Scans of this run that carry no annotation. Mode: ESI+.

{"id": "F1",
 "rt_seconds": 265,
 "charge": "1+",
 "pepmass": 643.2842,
 "peak_mz": [195.0321, 197.0490, 213.0438, 215.0591, 223.0647, 241.0756, 265.0748, 283.0844, 415.1801, 431.1736, 519.2335, 583.2584, 597.2737, 601.2667, 615.2842],
 "abundance": [10.6, 8.3, 29.6, 10.9, 5.9, 13.8, 8.3, 9.6, 6.5, 14.3, 7.7, 47.1, 100.0, 25.3, 36.5]}

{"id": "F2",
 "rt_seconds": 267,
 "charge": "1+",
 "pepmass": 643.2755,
 "peak_mz": [195.0319, 197.0482, 213.0435, 215.0598, 241.0754, 265.0747, 283.0840, 328.0373, 431.1764, 477.2112, 494.7510, 515.8533, 519.2334, 583.2571, 597.2750, 601.2678, 606.0511, 615.2864],
 "abundance": [5.4, 7.0, 30.0, 6.7, 17.0, 5.3, 7.1, 4.9, 5.4, 6.8, 5.0, 5.0, 5.4, 50.3, 100.0, 22.4, 5.1, 34.1]}

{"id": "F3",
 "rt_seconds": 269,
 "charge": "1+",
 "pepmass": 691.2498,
 "peak_mz": [85.0288, 124.8760, 171.1159, 210.8559, 393.3382, 465.2111, 467.1915, 513.1776, 527.1932, 599.2115, 600.2294, 601.2272, 632.2460, 659.2272, 660.2418, 673.2545, 676.2396],
 "abundance": [11.7, 8.2, 11.3, 10.3, 9.5, 100.0, 93.7, 42.5, 16.2, 11.7, 18.7, 36.4, 48.8, 14.7, 14.9, 14.5, 34.9]}

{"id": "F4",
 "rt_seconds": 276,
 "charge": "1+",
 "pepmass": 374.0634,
 "peak_mz": [98.9842, 174.9922, 176.9891, 251.0002, 252.9973, 329.0051],
 "abundance": [100.0, 24.5, 11.7, 6.6, 13.0, 7.7]}

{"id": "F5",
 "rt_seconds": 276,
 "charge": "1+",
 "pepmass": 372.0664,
 "peak_mz": [98.9842, 174.9923, 251.0003, 327.0074],
 "abundance": [100.0, 35.2, 20.2, 6.5]}

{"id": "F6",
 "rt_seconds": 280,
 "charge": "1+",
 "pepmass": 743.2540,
 "peak_mz": [497.1844, 644.2484, 657.2557, 675.2675, 697.2449],
 "abundance": [5.0, 13.2, 11.7, 100.0, 11.3]}

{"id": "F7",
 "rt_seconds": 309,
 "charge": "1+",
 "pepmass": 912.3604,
 "peak_mz": [107.0072, 459.2165, 519.2382, 547.2701, 606.2844, 607.2921, 890.7869],
 "abundance": [4.2, 34.1, 8.1, 29.1, 100.0, 46.6, 4.5]}

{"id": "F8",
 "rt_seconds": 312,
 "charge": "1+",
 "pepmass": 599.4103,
 "peak_mz": [81.0700, 93.0700, 95.0856, 105.0699, 107.0853, 119.0854, 121.1012, 133.1012, 145.1014, 157.1014, 159.1169, 165.0913, 167.1068, 171.1176, 221.1534, 233.1537, 507.3479, 599.4139],
 "abundance": [52.6, 52.9, 40.0, 42.5, 47.5, 64.3, 67.8, 57.4, 55.9, 46.7, 37.6, 51.2, 68.0, 34.5, 81.3, 41.9, 74.1, 100.0]}

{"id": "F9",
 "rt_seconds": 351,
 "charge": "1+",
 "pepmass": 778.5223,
 "peak_mz": [81.0702, 111.0443, 137.0598, 147.1167, 184.0737, 203.1800, 231.1750, 249.1872, 277.1800, 295.1896, 589.4472, 621.4724],
 "abundance": [5.0, 4.6, 38.2, 6.7, 28.8, 6.8, 15.4, 10.3, 62.1, 20.5, 100.0, 30.9]}

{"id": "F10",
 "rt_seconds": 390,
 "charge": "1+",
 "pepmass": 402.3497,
 "peak_mz": [83.0857, 136.0521, 137.0599, 138.0678, 150.0678, 163.0756, 177.0913, 191.1067, 402.3499],
 "abundance": [2.9, 17.5, 46.5, 27.7, 12.6, 8.6, 64.3, 5.0, 100.0]}

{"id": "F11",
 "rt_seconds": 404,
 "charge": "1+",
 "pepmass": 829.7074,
 "peak_mz": [83.0856, 151.0754, 165.0910, 189.0911, 269.1172, 281.1172, 283.1333, 284.1046, 285.1122, 287.1270, 297.1125, 299.1276, 301.1440, 550.4031, 563.4122, 565.4239, 829.7062],
 "abundance": [10.0, 21.6, 8.8, 7.5, 4.4, 7.8, 7.7, 12.3, 24.8, 4.5, 8.3, 100.0, 7.3, 12.4, 19.1, 9.3, 29.2]}

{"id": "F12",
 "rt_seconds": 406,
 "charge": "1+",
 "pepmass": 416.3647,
 "peak_mz": [150.0677, 151.0755, 152.0833, 164.0833, 177.0910, 191.1069, 416.3651],
 "abundance": [23.3, 98.5, 9.8, 4.9, 4.0, 29.7, 100.0]}

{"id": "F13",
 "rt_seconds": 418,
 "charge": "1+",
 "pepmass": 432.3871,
 "peak_mz": [136.0882, 164.0834, 165.0906, 166.0948, 167.0967, 205.1224, 206.1257, 207.1286, 432.3873],
 "abundance": [4.0, 26.8, 56.1, 58.2, 22.9, 4.5, 11.4, 4.4, 100.0]}

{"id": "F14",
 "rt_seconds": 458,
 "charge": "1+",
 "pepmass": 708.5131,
 "peak_mz": [134.9817, 327.0779, 383.1408, 439.2031, 495.2661, 551.3287, 596.4710, 607.3909, 663.4525],
 "abundance": [9.8, 9.0, 25.1, 46.9, 100.0, 57.6, 15.1, 64.6, 45.2]}

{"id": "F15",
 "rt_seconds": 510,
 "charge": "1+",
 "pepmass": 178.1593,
 "peak_mz": [88.0216, 90.9476, 91.0543, 113.9639, 119.0491, 121.0884, 131.9747, 131.9968, 135.1047, 149.9832, 151.0432, 153.1833, 172.9407, 178.1591],
 "abundance": [6.6, 1.8, 1.6, 2.6, 6.5, 2.9, 10.6, 2.5, 1.8, 1.3, 1.1, 1.4, 1.6, 100.0]}

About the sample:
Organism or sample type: Cucumis melo
Instrument: Q Exactive
Treatment: uninoculated control
Material: leaf 5
Dataset: bacterized plants
